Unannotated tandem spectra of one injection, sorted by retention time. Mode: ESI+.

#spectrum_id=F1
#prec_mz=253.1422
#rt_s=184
No.;m/z;INTENSITY
1;253.1448;100
2;128.9901;50
3;199.0615;48
4;153.1067;46
5;235.0674;46
6;184.0986;45
7;226.0783;44
8;220.1456;43
9;171.1033;40
10;245.0681;37

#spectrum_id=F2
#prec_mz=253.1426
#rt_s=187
No.;m/z;INTENSITY
1;253.1417;100
2;211.0949;31
3;111.0838;26
4;211.1347;21
5;207.0981;20
6;171.0954;19
7;237.1505;18
8;242.1080;17
9;195.1013;17
10;242.0678;16

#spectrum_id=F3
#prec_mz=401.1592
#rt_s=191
No.;m/z;INTENSITY
1;383.1519;100
2;167.0688;89
3;211.0950;83
4;279.0996;78
5;293.0831;77
6;401.1541;70
7;218.0739;68
8;399.1996;65
9;371.1507;60
10;337.1075;57

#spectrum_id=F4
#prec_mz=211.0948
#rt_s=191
No.;m/z;INTENSITY
1;211.0959;100
2;167.0682;26
3;195.1269;25
4;105.0345;24
5;192.0865;20
6;96.0440;18
7;143.0709;17
8;150.0327;17
9;153.0894;16
10;192.1195;16

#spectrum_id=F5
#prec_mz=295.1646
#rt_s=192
No.;m/z;INTENSITY
1;295.1653;100
2;121.0359;52
3;140.9836;33
4;277.0575;33
5;279.1361;32
6;238.0986;29
7;133.0655;28
8;271.0319;28
9;99.0816;26
10;192.1443;26

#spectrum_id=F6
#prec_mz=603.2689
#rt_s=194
No.;m/z;INTENSITY
1;415.1634;100
2;263.0789;33
3;245.0684;30
4;416.1665;26
5;264.0806;23
6;227.0589;20
7;433.1760;11
8;438.1635;11
9;243.1640;9
10;239.1077;8

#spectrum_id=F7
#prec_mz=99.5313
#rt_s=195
No.;m/z;INTENSITY
1;88.0226;100

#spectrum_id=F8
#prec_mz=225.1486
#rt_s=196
No.;m/z;INTENSITY
1;207.1390;100
2;160.0489;88
3;209.1586;81
4;184.0526;80
5;225.1463;75
6;214.1054;74
7;215.0722;67
8;151.1011;62
9;151.0766;60
10;167.1118;58

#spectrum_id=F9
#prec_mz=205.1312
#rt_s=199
No.;m/z;INTENSITY
1;205.1337;100
2;178.1207;28
3;176.1034;27
4;121.1038;19
5;187.0884;19
6;189.0786;19
7;83.0461;18
8;111.0482;17
9;166.0701;17
10;113.9538;17

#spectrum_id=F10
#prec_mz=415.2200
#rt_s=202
No.;m/z;INTENSITY
1;233.0777;100
2;203.0699;15
3;133.0747;15
4;171.1059;14
5;349.1917;14
6;280.1268;14
7;397.6779;13
8;306.6664;13
9;89.0664;13
10;195.0986;12

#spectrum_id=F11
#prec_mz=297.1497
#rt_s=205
No.;m/z;INTENSITY
1;279.1342;100
2;278.1574;63
3;275.2568;37
4;247.0948;36
5;171.0745;35
6;235.1311;35
7;179.0673;34
8;237.0998;34
9;114.0938;34
10;131.0482;33

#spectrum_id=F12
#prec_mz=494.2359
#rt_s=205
No.;m/z;INTENSITY
1;297.1494;100
2;151.0408;97
3;185.0776;66
4;211.0724;44
5;169.0483;35
6;147.1175;34
7;253.0741;32
8;109.0274;32
9;212.0797;31
10;315.1596;31

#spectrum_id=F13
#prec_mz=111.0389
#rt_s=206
No.;m/z;INTENSITY
1;88.0225;100
2;87.0072;98
3;108.0168;88
4;97.0264;86
5;99.0083;75

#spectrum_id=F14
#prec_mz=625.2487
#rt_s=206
No.;m/z;INTENSITY
1;181.0481;100
2;85.0691;59
3;265.1436;58
4;611.8543;57
5;381.1472;56
6;343.1015;55
7;402.1977;55
8;341.3052;51
9;437.2564;50
10;339.1235;48

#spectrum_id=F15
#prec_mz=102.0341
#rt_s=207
No.;m/z;INTENSITY
1;88.0262;100
2;97.0280;47
3;79.9023;19

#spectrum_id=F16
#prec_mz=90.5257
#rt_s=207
No.;m/z;INTENSITY
1;88.0207;100
2;79.0181;49

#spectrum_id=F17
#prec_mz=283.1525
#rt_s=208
No.;m/z;INTENSITY
1;283.1541;100
2;99.0420;62
3;193.0685;38
4;255.1086;38
5;135.0819;35
6;123.0432;34
7;175.1207;34
8;177.0966;32
9;167.0886;31
10;223.1345;29

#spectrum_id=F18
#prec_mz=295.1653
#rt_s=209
No.;m/z;INTENSITY
1;295.1664;100
2;277.1547;84
3;235.0977;26
4;279.1359;26
5;280.1864;26
6;169.0896;25
7;110.0740;25
8;261.1481;25
9;99.0380;24
10;235.0863;24

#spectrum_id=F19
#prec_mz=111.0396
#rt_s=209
No.;m/z;INTENSITY
1;88.0225;100
2;100.0316;97
3;99.0123;85

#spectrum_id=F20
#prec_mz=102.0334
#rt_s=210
No.;m/z;INTENSITY
1;88.0242;100
2;79.0177;99
3;98.0296;48
4;91.0280;46
5;100.0098;45
6;97.0274;42

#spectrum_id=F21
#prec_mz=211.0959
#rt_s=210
No.;m/z;INTENSITY
1;149.0596;100
2;187.0855;48
3;133.0860;40
4;124.0795;38
5;151.1083;38
6;150.0632;37
7;171.0693;35
8;151.1450;34
9;149.0941;33
10;163.0303;33

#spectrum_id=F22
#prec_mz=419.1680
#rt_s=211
No.;m/z;INTENSITY
1;275.0096;100
2;368.1230;78
3;187.0855;73
4;156.9654;72
5;240.0594;72
6;315.0846;70
7;402.2217;68
8;223.0959;62
9;271.1299;62
10;383.1455;60

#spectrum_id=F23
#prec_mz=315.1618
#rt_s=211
No.;m/z;INTENSITY
1;225.0927;100
2;129.0690;73
3;279.1355;57
4;167.0768;53
5;169.0938;52
6;155.0906;51
7;295.1591;49
8;149.0605;48
9;182.0541;47
10;121.0665;46

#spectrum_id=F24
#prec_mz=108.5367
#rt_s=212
No.;m/z;INTENSITY
1;98.5119;100
2;97.5147;52

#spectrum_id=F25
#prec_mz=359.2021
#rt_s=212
No.;m/z;INTENSITY
1;163.0728;100
2;325.2027;93
3;307.2341;62
4;327.2225;60
5;169.0836;58
6;219.0761;56
7;167.0692;54
8;332.0626;52
9;343.1444;51
10;188.1040;50

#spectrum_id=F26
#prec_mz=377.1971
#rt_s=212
No.;m/z;INTENSITY
1;235.0917;100
2;276.0625;68
3;93.0729;64
4;352.9612;62
5;245.1427;58
6;344.2169;57
7;233.0964;55
8;324.1802;54
9;213.1221;53
10;345.1913;52

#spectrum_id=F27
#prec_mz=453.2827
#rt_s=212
No.;m/z;INTENSITY
1;453.2838;100
2;261.1612;29
3;181.0471;28
4;139.1134;27
5;90.0654;25
6;153.0948;25
7;140.0646;23
8;286.1781;23
9;439.2005;23
10;275.2110;22

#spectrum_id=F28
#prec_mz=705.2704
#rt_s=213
No.;m/z;INTENSITY
1;181.0497;100
2;343.1027;33
3;181.0737;27
4;643.3722;27
5;199.1539;27
6;455.2124;27
7;236.2421;25
8;312.8414;25
9;343.1479;24
10;207.0723;24

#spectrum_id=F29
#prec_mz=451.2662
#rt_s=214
No.;m/z;INTENSITY
1;451.2654;100
2;217.1031;56
3;185.1194;55
4;369.4058;54
5;130.0625;48
6;395.1169;48
7;397.2140;47
8;335.1378;46
9;121.0971;45
10;167.1066;45

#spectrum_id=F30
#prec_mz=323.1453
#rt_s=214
No.;m/z;INTENSITY
1;321.1655;100
2;109.0627;87
3;139.0805;78
4;183.0883;73
5;294.0229;69
6;119.0820;58
7;252.1926;58
8;127.0937;57
9;269.1728;57
10;283.0923;57

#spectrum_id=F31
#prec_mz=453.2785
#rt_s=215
No.;m/z;INTENSITY
1;453.2809;100
2;451.2683;82
3;213.0972;47
4;233.0750;47
5;451.2299;43
6;193.1099;42
7;270.1979;42
8;311.9665;42
9;166.0905;41
10;123.0872;39

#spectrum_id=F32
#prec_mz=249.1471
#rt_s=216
No.;m/z;INTENSITY
1;249.1486;100
2;165.8011;50
3;135.0831;43
4;185.1193;43
5;195.0235;42
6;224.0322;41
7;207.1409;38
8;213.1485;34
9;233.1417;33
10;233.0325;32

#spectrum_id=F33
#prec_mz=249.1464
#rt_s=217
No.;m/z;INTENSITY
1;249.1458;100
2;213.0709;50
3;115.0726;41
4;157.0999;38
5;241.0974;38
6;233.1690;36
7;207.0036;29
8;216.0966;26
9;233.1432;26
10;229.9955;15

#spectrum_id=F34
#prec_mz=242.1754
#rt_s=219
No.;m/z;INTENSITY
1;242.1747;100
2;189.1332;13
3;117.0731;11
4;211.0678;11
5;150.1301;11
6;223.1287;11
7;151.1622;10
8;207.1343;10
9;128.0660;10
10;218.9995;9

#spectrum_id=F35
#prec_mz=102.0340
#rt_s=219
No.;m/z;INTENSITY
1;79.0177;100
2;97.0304;35
3;88.0253;26
4;80.0180;22

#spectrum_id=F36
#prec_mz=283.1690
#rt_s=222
No.;m/z;INTENSITY
1;107.0485;100
2;283.1669;58
3;189.1290;57
4;131.0892;46
5;147.0815;39
6;133.0664;28
7;186.1215;28
8;80.9471;28
9;149.0941;26
10;149.1357;26

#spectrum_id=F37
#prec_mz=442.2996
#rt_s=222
No.;m/z;INTENSITY
1;442.3010;100
2;265.1534;30
3;147.1112;26
4;381.2250;24
5;207.1009;23
6;169.1171;23
7;252.0727;22
8;423.3354;22
9;427.0986;22
10;207.1295;21

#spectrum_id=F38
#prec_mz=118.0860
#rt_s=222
No.;m/z;INTENSITY
1;118.0850;100

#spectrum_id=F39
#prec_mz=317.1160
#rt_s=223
No.;m/z;INTENSITY
1;317.1169;100
2;107.0514;84
3;109.1042;41
4;150.0677;40
5;219.1819;40
6;189.0101;39
7;185.0393;37
8;251.0920;36
9;219.0112;36
10;133.0494;35

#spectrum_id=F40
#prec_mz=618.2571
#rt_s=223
No.;m/z;INTENSITY
1;618.2595;100
2;615.2438;54
3;133.0677;35
4;247.1292;33
5;275.1678;32
6;379.1783;32
7;471.1875;32
8;509.2130;32
9;250.1164;32
10;133.0471;31

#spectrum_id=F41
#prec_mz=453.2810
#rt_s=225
No.;m/z;INTENSITY
1;453.2830;100
2;451.2231;63
3;177.1151;51
4;417.2305;42
5;188.0957;41
6;309.1848;41
7;447.4837;38
8;183.0972;34
9;433.2793;33
10;451.1413;33

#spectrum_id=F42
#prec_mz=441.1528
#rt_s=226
No.;m/z;INTENSITY
1;439.2673;100
2;441.1486;94
3;403.2434;63
4;193.1238;60
5;251.1301;59
6;210.1188;57
7;221.1466;54
8;323.1788;53
9;140.1164;51
10;117.0753;50

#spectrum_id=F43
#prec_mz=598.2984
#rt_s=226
No.;m/z;INTENSITY
1;184.0741;100
2;598.3038;63
3;595.3282;22
4;478.2698;20
5;269.1828;20
6;275.1022;20
7;167.1093;19
8;217.1092;19
9;247.1544;19
10;280.1069;19

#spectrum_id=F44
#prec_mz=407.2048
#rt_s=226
No.;m/z;INTENSITY
1;407.2047;100
2;251.1257;80
3;293.1308;48
4;390.2285;47
5;221.1436;39
6;182.9943;38
7;246.0712;36
8;211.0910;36
9;111.0859;35
10;151.0767;35

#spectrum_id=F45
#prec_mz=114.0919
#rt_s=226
No.;m/z;INTENSITY
1;114.0940;100
2;83.0370;34
3;87.0443;26
4;95.0453;18

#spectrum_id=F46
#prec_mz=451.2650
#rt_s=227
No.;m/z;INTENSITY
1;451.2694;100
2;433.2587;30
3;113.0599;26
4;195.1013;26
5;335.1888;26
6;107.0845;23
7;183.0883;22
8;121.0403;21
9;254.1348;21
10;375.2171;21

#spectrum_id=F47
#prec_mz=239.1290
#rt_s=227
No.;m/z;INTENSITY
1;190.1406;100
2;201.0944;91
3;208.0920;82
4;165.0928;81
5;164.0803;78
6;85.0985;77
7;221.0460;76
8;163.0765;73
9;204.0994;73
10;167.0732;66

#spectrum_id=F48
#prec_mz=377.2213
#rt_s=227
No.;m/z;INTENSITY
1;344.2130;100
2;343.2108;80
3;135.0842;70
4;177.0808;65
5;298.1209;63
6;143.0672;56
7;257.0109;54
8;125.0936;53
9;139.0782;53
10;217.1413;51

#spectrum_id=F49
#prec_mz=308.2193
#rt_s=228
No.;m/z;INTENSITY
1;308.2220;100
2;290.2170;23
3;135.0796;20
4;165.0920;19
5;120.9966;17
6;211.9756;17
7;291.2146;17
8;239.0854;16
9;290.3599;16
10;169.0439;16

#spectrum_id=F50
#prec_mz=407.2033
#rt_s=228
No.;m/z;INTENSITY
1;407.2032;100
2;251.1267;40
3;265.1452;32
4;146.0393;30
5;290.9122;29
6;206.1236;27
7;258.2042;27
8;384.2741;27
9;261.1257;24
10;107.0520;24

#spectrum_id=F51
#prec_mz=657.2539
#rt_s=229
No.;m/z;INTENSITY
1;181.0503;100
2;343.0995;41
3;155.0683;18
4;177.0886;16
5;315.1804;15
6;574.1767;13
7;445.2660;13
8;246.0117;13
9;345.1040;12
10;344.1075;12

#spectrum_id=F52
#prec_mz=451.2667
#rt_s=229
No.;m/z;INTENSITY
1;451.2650;100
2;267.1252;31
3;313.2071;29
4;154.0575;28
5;277.1533;28
6;333.0992;27
7;285.0725;27
8;355.1604;26
9;91.0567;26
10;435.2802;26

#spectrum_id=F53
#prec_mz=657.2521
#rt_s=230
No.;m/z;INTENSITY
1;181.0495;100
2;343.0997;30
3;182.0486;21
4;325.0913;21
5;167.0706;16
6;185.1086;16
7;566.4337;15
8;389.1882;14
9;199.0681;14
10;198.0445;13

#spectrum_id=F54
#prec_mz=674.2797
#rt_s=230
No.;m/z;INTENSITY
1;181.0491;100
2;343.1037;58
3;344.1046;49
4;199.0624;40
5;350.2175;27
6;182.0571;27
7;562.3957;26
8;223.1256;26
9;380.1467;26
10;587.6354;26

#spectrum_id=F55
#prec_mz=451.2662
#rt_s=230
No.;m/z;INTENSITY
1;449.2576;100
2;451.2639;99
3;308.2522;64
4;279.1791;58
5;299.1446;51
6;431.2551;50
7;342.1910;49
8;433.2462;48
9;262.8085;47
10;343.0337;47

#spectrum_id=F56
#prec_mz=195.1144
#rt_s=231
No.;m/z;INTENSITY
1;195.1139;100
2;139.0335;19
3;177.0225;17
4;173.0276;16
5;139.0523;15
6;175.0680;14
7;106.0732;14
8;185.0274;14
9;131.9738;13
10;177.1283;12

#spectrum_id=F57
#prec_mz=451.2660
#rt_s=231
No.;m/z;INTENSITY
1;451.2672;100
2;227.1273;43
3;95.0917;43
4;431.2334;43
5;282.0497;36
6;125.0958;36
7;279.0927;33
8;288.1519;33
9;265.0983;32
10;357.2014;32

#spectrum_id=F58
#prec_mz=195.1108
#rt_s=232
No.;m/z;INTENSITY
1;153.0696;100
2;179.0936;88
3;122.0704;86
4;174.0541;85
5;136.0748;79
6;137.0599;76
7;162.0241;76
8;95.0490;73
9;167.0860;72
10;177.1151;71

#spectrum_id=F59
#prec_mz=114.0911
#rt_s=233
No.;m/z;INTENSITY
1;114.0912;100
2;83.5341;16

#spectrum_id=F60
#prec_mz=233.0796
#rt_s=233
No.;m/z;INTENSITY
1;233.0776;100
2;217.1090;42
3;105.0743;39
4;173.0814;34
5;200.0863;33
6;201.0829;29
7;199.1370;27
8;155.1030;27
9;97.0656;25
10;216.1368;25

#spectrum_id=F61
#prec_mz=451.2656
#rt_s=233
No.;m/z;INTENSITY
1;451.2654;100
2;245.1394;27
3;432.2428;24
4;359.0974;22
5;381.1899;21
6;237.1044;21
7;213.1174;19
8;449.1652;19
9;283.1491;18
10;376.0723;18

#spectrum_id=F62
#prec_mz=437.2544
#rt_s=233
No.;m/z;INTENSITY
1;435.2336;100
2;205.0905;67
3;159.0861;51
4;243.1793;47
5;383.2498;47
6;218.1177;45
7;252.1326;43
8;271.1495;43
9;363.2154;40
10;383.1408;38

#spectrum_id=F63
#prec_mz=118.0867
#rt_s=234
No.;m/z;INTENSITY
1;118.0872;100
2;85.4215;10

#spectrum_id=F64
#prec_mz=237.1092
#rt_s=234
No.;m/z;INTENSITY
1;237.1094;100
2;195.1189;60
3;133.0815;51
4;165.1260;47
5;112.1149;46
6;229.0770;46
7;219.1525;45
8;165.0928;42
9;177.0155;39
10;200.9901;21

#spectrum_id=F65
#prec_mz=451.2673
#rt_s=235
No.;m/z;INTENSITY
1;451.2687;100
2;449.2553;79
3;147.1562;65
4;449.2980;60
5;431.2558;57
6;266.1125;55
7;363.1928;53
8;249.0581;52
9;127.0422;51
10;249.1177;51

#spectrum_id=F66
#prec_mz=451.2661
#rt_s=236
No.;m/z;INTENSITY
1;451.2711;100
2;449.2482;63
3;279.1360;49
4;265.1470;42
5;394.7574;35
6;444.0966;35
7;414.8383;32
8;139.0782;32
9;114.1023;31
10;295.1524;31

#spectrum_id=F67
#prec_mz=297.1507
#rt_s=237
No.;m/z;INTENSITY
1;297.1480;100
2;237.0915;96
3;279.1383;71
4;279.0597;38
5;250.1040;38
6;281.2114;38
7;295.1482;38
8;279.2025;37
9;119.0864;36
10;234.1385;36

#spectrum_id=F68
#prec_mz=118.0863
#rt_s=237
No.;m/z;INTENSITY
1;118.0859;100
2;91.0510;20

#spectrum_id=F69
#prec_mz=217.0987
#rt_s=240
No.;m/z;INTENSITY
1;217.1017;100
2;135.1236;29
3;193.0991;29
4;157.0877;27
5;173.0749;21
6;183.0993;17
7;171.9912;17
8;164.0347;11
9;199.1037;11

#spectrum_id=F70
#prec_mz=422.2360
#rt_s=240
No.;m/z;INTENSITY
1;387.1999;100
2;227.1257;91
3;143.0710;70
4;92.0593;65
5;389.3417;58
6;407.2203;54
7;388.2099;51
8;133.0633;50
9;185.1169;50
10;381.1672;49

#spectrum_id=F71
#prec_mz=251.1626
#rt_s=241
No.;m/z;INTENSITY
1;251.1591;100
2;109.0981;58
3;231.0311;57
4;193.1266;50
5;205.1204;48
6;233.0851;45
7;195.1181;33
8;159.9057;31
9;160.1044;23
10;218.0123;23

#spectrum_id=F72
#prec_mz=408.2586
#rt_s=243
No.;m/z;INTENSITY
1;373.2237;100
2;245.1417;85
3;189.1168;53
4;217.1442;53
5;227.1234;47
6;342.1359;42
7;391.2735;42
8;140.0810;41
9;406.3869;41
10;345.0175;40

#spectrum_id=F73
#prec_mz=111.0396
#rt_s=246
No.;m/z;INTENSITY
1;93.0460;100
2;90.0069;74
3;87.0034;71
4;99.0994;21

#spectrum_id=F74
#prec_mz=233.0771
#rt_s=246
No.;m/z;INTENSITY
1;211.1082;100
2;95.0878;98
3;233.0809;96
4;217.1096;83
5;205.0718;79
6;121.0621;67
7;173.0799;66
8;101.9897;65
9;215.1451;56
10;202.1020;51

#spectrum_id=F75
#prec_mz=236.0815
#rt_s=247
No.;m/z;INTENSITY
1;195.1102;100
2;195.1307;68
3;163.0289;54
4;236.0783;46
5;115.1132;39
6;194.9653;37
7;196.1225;37
8;185.0113;36
9;145.0178;34
10;117.0516;33

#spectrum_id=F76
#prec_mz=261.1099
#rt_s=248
No.;m/z;INTENSITY
1;261.1124;100
2;124.9936;12
3;225.1679;11
4;143.1042;11
5;204.0768;11
6;143.1208;10
7;199.0923;10
8;209.1143;9
9;221.0786;9
10;110.1075;8

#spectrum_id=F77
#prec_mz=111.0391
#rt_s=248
No.;m/z;INTENSITY
1;88.0263;100
2;99.0113;81
3;105.0113;70
4;74.9767;69

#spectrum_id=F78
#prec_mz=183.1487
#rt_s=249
No.;m/z;INTENSITY
1;156.1379;100
2;159.9688;71
3;125.0625;49
4;164.1186;49
5;123.1226;40
6;142.9555;40
7;152.0213;38
8;183.1490;37
9;131.9739;36
10;119.0452;28

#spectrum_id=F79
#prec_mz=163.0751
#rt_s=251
No.;m/z;INTENSITY
1;163.0736;100
2;105.0340;79
3;106.0404;29
4;131.0505;18
5;124.0884;17
6;103.0585;16
7;107.0850;15
8;159.9634;13
9;126.1006;12
10;135.0033;11

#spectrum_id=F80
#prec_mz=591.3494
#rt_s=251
No.;m/z;INTENSITY
1;278.1915;100
2;279.1939;21
3;233.1331;12
4;191.0865;5
5;280.1974;4
6;234.1376;4
7;464.1115;4
8;91.0595;4
9;561.3213;4
10;359.2332;3

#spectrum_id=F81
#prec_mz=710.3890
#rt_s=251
No.;m/z;INTENSITY
1;278.1910;100
2;279.1935;45
3;233.1307;15
4;234.1347;11
5;280.1953;7
6;210.1099;6
7;333.2044;6
8;179.0876;5
9;496.2692;5
10;191.0835;5

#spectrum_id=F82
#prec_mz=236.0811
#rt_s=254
No.;m/z;INTENSITY
1;236.0807;100
2;195.1181;30
3;163.0771;29
4;229.0890;17
5;214.0858;17
6;163.0226;15
7;181.0576;14
8;212.9520;13
9;179.0649;13
10;194.0724;11

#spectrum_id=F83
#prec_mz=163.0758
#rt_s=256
No.;m/z;INTENSITY
1;105.0362;100
2;163.0731;82
3;138.0580;58
4;125.9936;46
5;121.1060;45
6;160.0717;40
7;139.9776;39
8;106.0303;38
9;98.9650;36
10;84.9596;35

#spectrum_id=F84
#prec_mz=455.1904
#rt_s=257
No.;m/z;INTENSITY
1;455.1905;100
2;407.2053;52
3;127.0782;51
4;307.7780;48
5;453.2192;45
6;302.1575;44
7;436.2849;43
8;377.2611;43
9;448.2330;43
10;207.1440;42

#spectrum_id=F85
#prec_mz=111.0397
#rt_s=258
No.;m/z;INTENSITY
1;87.0035;100
2;106.0323;95
3;97.0303;93
4;100.0317;72
5;99.8787;67
6;88.0245;60
7;98.9669;37
8;98.9194;33
9;98.1282;25

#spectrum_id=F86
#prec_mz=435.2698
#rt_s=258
No.;m/z;INTENSITY
1;435.2700;100
2;433.2573;69
3;213.1234;41
4;229.1404;41
5;399.2278;39
6;341.1367;37
7;323.1144;33
8;280.1933;32
9;339.2044;32
10;244.1974;30

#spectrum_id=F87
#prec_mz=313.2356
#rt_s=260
No.;m/z;INTENSITY
1;155.1076;100
2;277.2186;97
3;295.2278;61
4;153.0944;53
5;279.1595;52
6;249.0834;51
7;300.1359;49
8;306.9380;48
9;155.0734;45
10;277.1304;44

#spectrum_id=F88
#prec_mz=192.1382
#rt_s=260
No.;m/z;INTENSITY
1;192.1399;100
2;119.0508;56
3;135.1138;34
4;151.0694;20
5;172.0981;20
6;175.1460;20
7;115.0813;17
8;131.0871;17
9;134.1018;15
10;105.0663;15

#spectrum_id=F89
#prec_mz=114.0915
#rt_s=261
No.;m/z;INTENSITY
1;114.0915;100
2;112.8910;17
3;113.9687;15
4;114.5296;10
5;114.1619;4

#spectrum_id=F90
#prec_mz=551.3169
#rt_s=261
No.;m/z;INTENSITY
1;549.3026;100
2;551.3237;78
3;292.8314;66
4;81.0742;62
5;516.2177;58
6;477.4268;58
7;335.1796;57
8;549.3392;57
9;279.0898;56
10;540.4938;54

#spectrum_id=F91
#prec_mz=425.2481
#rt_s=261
No.;m/z;INTENSITY
1;425.2493;100
2;107.0954;61
3;357.2619;57
4;163.1193;51
5;128.0819;51
6;101.0644;44
7;135.0427;44
8;140.1447;43
9;97.1049;42
10;309.1680;41

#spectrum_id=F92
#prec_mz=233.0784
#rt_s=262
No.;m/z;INTENSITY
1;233.0815;100
2;207.1753;38
3;171.1317;34
4;217.1002;34
5;161.0489;33
6;212.9927;25
7;153.0352;24
8;112.9923;21

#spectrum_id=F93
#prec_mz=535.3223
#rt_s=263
No.;m/z;INTENSITY
1;535.3163;100
2;533.2659;94
3;89.0607;74
4;407.2530;72
5;265.1307;69
6;419.1859;66
7;520.3219;66
8;518.3059;62
9;513.2197;61
10;107.0829;58

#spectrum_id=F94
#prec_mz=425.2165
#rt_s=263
No.;m/z;INTENSITY
1;233.0811;100
2;140.1375;98
3;167.0706;98
4;238.1096;95
5;165.0928;86
6;239.1291;86
7;226.1588;83
8;147.1176;82
9;157.1024;82
10;227.1464;80

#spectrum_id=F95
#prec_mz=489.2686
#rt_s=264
No.;m/z;INTENSITY
1;471.2588;100
2;227.1270;94
3;209.1157;76
4;283.1536;73
5;149.8695;67
6;117.0709;63
7;137.0925;55
8;245.1374;54
9;386.2445;54
10;97.0989;53

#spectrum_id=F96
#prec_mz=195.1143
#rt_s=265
No.;m/z;INTENSITY
1;195.1144;100
2;177.0939;16
3;171.9702;14
4;166.1622;14
5;135.0033;14
6;125.0358;12
7;155.0708;11
8;139.0523;8
9;121.0381;5

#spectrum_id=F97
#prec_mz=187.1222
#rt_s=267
No.;m/z;INTENSITY
1;187.1210;100
2;133.1021;46
3;175.0180;45
4;163.1152;44
5;95.0846;43
6;125.0980;41
7;141.1276;38
8;182.1346;36
9;169.0912;36
10;181.0363;33

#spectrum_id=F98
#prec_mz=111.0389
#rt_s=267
No.;m/z;INTENSITY
1;91.0301;100
2;97.0287;97
3;107.9962;86
4;98.8521;81
5;88.0207;69
6;100.0496;38

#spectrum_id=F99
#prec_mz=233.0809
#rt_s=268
No.;m/z;INTENSITY
1;233.0814;100
2;214.1024;26
3;153.0942;25
4;222.1171;22
5;127.1094;21
6;211.1328;20
7;217.1090;20
8;99.0420;17
9;215.1363;17
10;216.1493;16

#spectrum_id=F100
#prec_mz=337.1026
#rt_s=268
No.;m/z;INTENSITY
1;337.1019;100
2;335.1822;56
3;236.1046;42
4;183.0399;39
5;163.1141;36
6;260.1308;34
7;292.0594;34
8;137.0576;31
9;318.2017;31
10;322.2107;31

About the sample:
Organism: Homo sapiens
MS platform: maXis
Method: C18 reverse phase, ESI positive, maXis
Material: skin swab
Extract: ethanol-water (1:1)
Clinical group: healthy
Data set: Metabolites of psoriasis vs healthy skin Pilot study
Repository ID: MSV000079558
